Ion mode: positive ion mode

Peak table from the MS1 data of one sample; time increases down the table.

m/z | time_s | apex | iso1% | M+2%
143.964 | 1084 | 3.3e1 | - | -
210.922 | 1084 | 2.9e1 | - | -
136.463 | 1084 | 1.1e1 | - | -
131.934 | 1084 | 1.5e1 | - | -
418.779 | 1084 | 1.1e1 | - | -
238.364 | 1084 | 1.0e1 | - | -
103.958 | 1085 | 8.1e0 | - | -
304.871 | 1085 | 1.9e1 | - | -
260.871 | 1085 | 1.5e1 | - | -
134.475 | 1085 | 1.1e1 | - | -
291.847 | 1086 | 1.2e1 | - | -
423.774 | 1086 | 9.1e0 | - | -
206.921 | 1086 | 8.1e0 | - | -
165.448 | 1086 | 3.8e1 | - | -
108.964 | 1086 | 1.0e1 | - | -
339.824 | 1086 | 8.1e0 | - | -
408.765 | 1087 | 3.3e1 | - | -
275.881 | 1087 | 3.3e1 | - | -
369.725 | 1087 | 8.1e0 | - | -
310.839 | 1087 | 4.3e1 | - | -
195.918 | 1087 | 1.6e1 | - | -
180.982 | 1087 | 7.4e0 | - | -
363.778 | 1088 | 3.2e1 | - | -
127.461 | 1088 | 1.7e1 | - | -
288.876 | 1088 | 1.4e1 | - | -
416.731 | 1088 | 1.3e1 | - | -
112.960 | 1088 | 4.5e1 | - | -
141.003 | 1088 | 8.1e0 | - | -
462.694 | 1088 | 6.1e0 | - | -
334.859 | 1089 | 5.0e1 | - | -
293.830 | 1089 | 3.6e1 | - | -
318.783 | 1089 | 1.9e1 | - | -
126.968 | 1089 | 1.5e1 | - | -
304.876 | 1089 | 2.1e1 | - | -
244.866 | 1090 | 3.0e1 | - | -
318.777 | 1090 | 1.8e1 | - | -
101.969 | 1090 | 7.1e0 | - | -
234.939 | 1091 | 4.3e1 | - | -
363.773 | 1091 | 3.7e1 | - | -
117.937 | 1091 | 3.2e1 | - | -
303.874 | 1091 | 3.0e1 | - | -
271.862 | 1092 | 6.1e0 | - | -
275.882 | 1092 | 1.9e1 | - | -
100.970 | 1092 | 6.1e0 | - | -
140.960 | 1093 | 2.0e1 | - | -
102.020 | 1093 | 1.0e1 | - | -
300.887 | 1093 | 7.0e0 | - | -
138.983 | 1093 | 7.0e0 | - | -
576.641 | 1093 | 6.1e0 | - | -
293.836 | 1093 | 3.8e1 | - | -
256.878 | 1093 | 2.5e1 | - | -
114.972 | 1094 | 5.5e1 | - | -
186.955 | 1094 | 5.2e1 | - | -
140.996 | 1094 | 9.0e0 | - | -
451.738 | 1094 | 8.1e0 | - | -
112.960 | 1094 | 3.8e1 | - | -
100.931 | 1094 | 6.1e0 | - | -
338.833 | 1095 | 2.9e1 | - | -
110.959 | 1095 | 6.1e0 | - | -
263.864 | 1095 | 3.7e1 | - | -
334.862 | 1095 | 3.0e1 | - | -
126.969 | 1095 | 1.9e1 | - | -
158.003 | 1095 | 1.9e1 | - | -
338.826 | 1096 | 3.5e1 | - | -
247.856 | 1096 | 1.4e1 | - | -
143.962 | 1096 | 5.0e1 | - | -
306.876 | 1096 | 9.1e0 | - | -
101.965 | 1096 | 7.1e0 | - | -
159.971 | 1097 | 5.0e1 | - | -
334.857 | 1097 | 1.8e1 | - | -
141.003 | 1097 | 1.7e1 | - | -
336.855 | 1097 | 9.1e0 | - | -
102.019 | 1098 | 1.1e1 | - | -
155.968 | 1098 | 6.5e0 | - | -
339.816 | 1098 | 7.1e0 | - | -
293.834 | 1099 | 1.8e1 | - | -
140.961 | 1099 | 1.7e1 | - | -
248.858 | 1099 | 1.2e1 | - | -
241.883 | 1100 | 2.2e1 | - | -
305.884 | 1101 | 1.2e1 | - | -
149.951 | 1101 | 1.1e1 | - | -
131.975 | 1101 | 1.1e1 | - | -
131.934 | 1101 | 1.4e1 | - | -
100.936 | 1102 | 1.2e1 | - | -
144.940 | 1102 | 1.0e1 | - | -
185.965 | 1102 | 5.3e0 | - | -
291.840 | 1102 | 7.1e0 | - | -
118.947 | 1103 | 3.1e1 | - | -
287.877 | 1103 | 2.6e1 | - | -
414.723 | 1103 | 1.9e1 | - | -
182.979 | 1104 | 5.4e1 | - | -
126.961 | 1104 | 8.8e0 | - | -
145.931 | 1104 | 4.5e1 | - | -
111.974 | 1104 | 2.8e1 | - | -
210.928 | 1104 | 1.0e1 | - | -
451.748 | 1104 | 5.6e0 | - | -
186.954 | 1105 | 4.5e1 | - | -
112.962 | 1105 | 2.6e1 | - | -
146.943 | 1105 | 1.4e1 | - | -
137.965 | 1105 | 1.0e1 | - | -
